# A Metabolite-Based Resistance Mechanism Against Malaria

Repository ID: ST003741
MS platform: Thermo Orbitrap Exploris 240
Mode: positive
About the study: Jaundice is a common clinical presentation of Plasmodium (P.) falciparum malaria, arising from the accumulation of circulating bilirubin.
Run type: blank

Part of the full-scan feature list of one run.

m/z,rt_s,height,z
352.232,374,1.0e4,-
155.068,375,7.0e4,-
109.063,375,4.8e4,-
254.016,375,4.7e4,-
253.018,375,2.2e4,-
367.056,375,1.6e4,-
295.953,375,1.4e4,-
401.946,375,1.2e4,-
60.064,375,1.1e4,-
279.979,375,1.1e4,-
247.968,376,1.4e4,-
286.922,376,1.1e4,-
226.122,377,1.0e4,-
206.190,379,1.0e4,-
185.988,380,3.7e4,-
332.343,381,1.4e4,-
173.164,381,1.1e4,-
92.110,381,1.0e4,-
89.079,382,1.1e4,-
146.117,384,1.7e4,-
236.938,384,1.0e4,-
447.342,386,1.2e4,-
393.338,387,7.6e4,1
377.846,387,1.2e4,-
270.855,387,1.2e4,-
312.237,387,9.6e3,-
324.883,388,2.2e4,-
332.343,389,1.3e4,-
176.112,390,1.7e4,-
293.885,390,1.2e4,-
325.881,391,1.2e4,-
333.913,392,4.3e4,-
335.909,392,1.8e4,-
376.848,392,1.0e4,-
334.911,393,5.6e4,-
306.891,394,2.2e4,-
332.916,394,1.5e4,-
300.181,394,9.5e3,-
146.092,395,1.1e4,-
323.885,396,2.0e4,-
307.889,398,3.0e4,-
292.887,398,1.6e4,-
176.954,398,1.1e4,-
226.012,399,5.7e4,-
228.007,400,2.5e4,-
187.984,400,1.6e4,-
470.811,400,1.4e4,-
454.373,400,9.9e3,-
285.908,401,2.8e4,-
158.961,401,1.2e4,-
183.020,402,1.1e4,-
297.860,403,1.0e4,-
254.267,405,1.1e4,-
296.243,405,1.0e4,-
185.988,406,4.2e4,-
177.951,406,2.3e4,-
211.144,406,9.4e3,-
316.211,408,9.9e3,-
186.112,409,9.8e3,-
202.053,410,7.0e4,-
248.008,410,1.9e4,-
708.493,410,1.9e4,-
284.910,410,1.6e4,-
332.320,410,1.3e4,-
263.981,410,1.2e4,-
272.185,410,1.1e4,-
75.093,410,1.1e4,-
168.069,411,5.3e4,-
708.510,411,3.9e4,1
225.028,411,2.1e4,-
203.994,411,1.6e4,-
352.232,411,1.2e4,-
122.099,412,4.9e4,-
272.233,412,3.0e4,-
119.089,412,2.4e4,-
247.010,412,1.8e4,-
289.034,412,1.2e4,-
107.089,412,9.7e3,-
374.301,413,9.9e4,1
707.490,413,4.3e4,-
266.054,413,2.5e4,-
227.023,413,1.2e4,-
124.100,413,9.8e3,-
178.035,413,9.4e3,-
100.112,414,1.1e5,-
343.331,414,1.2e4,-
303.883,414,1.0e4,-
200.164,414,1.0e4,-
511.837,414,1.0e4,-
334.222,414,9.9e3,-
117.102,415,3.0e4,-
416.373,415,1.2e4,-
182.022,415,9.8e3,-
342.311,416,1.5e4,-
173.107,417,1.3e4,-
267.180,418,1.0e4,-
392.373,418,1.3e4,-
480.334,418,1.1e4,-
187.981,419,1.5e4,-
245.186,419,1.1e4,-
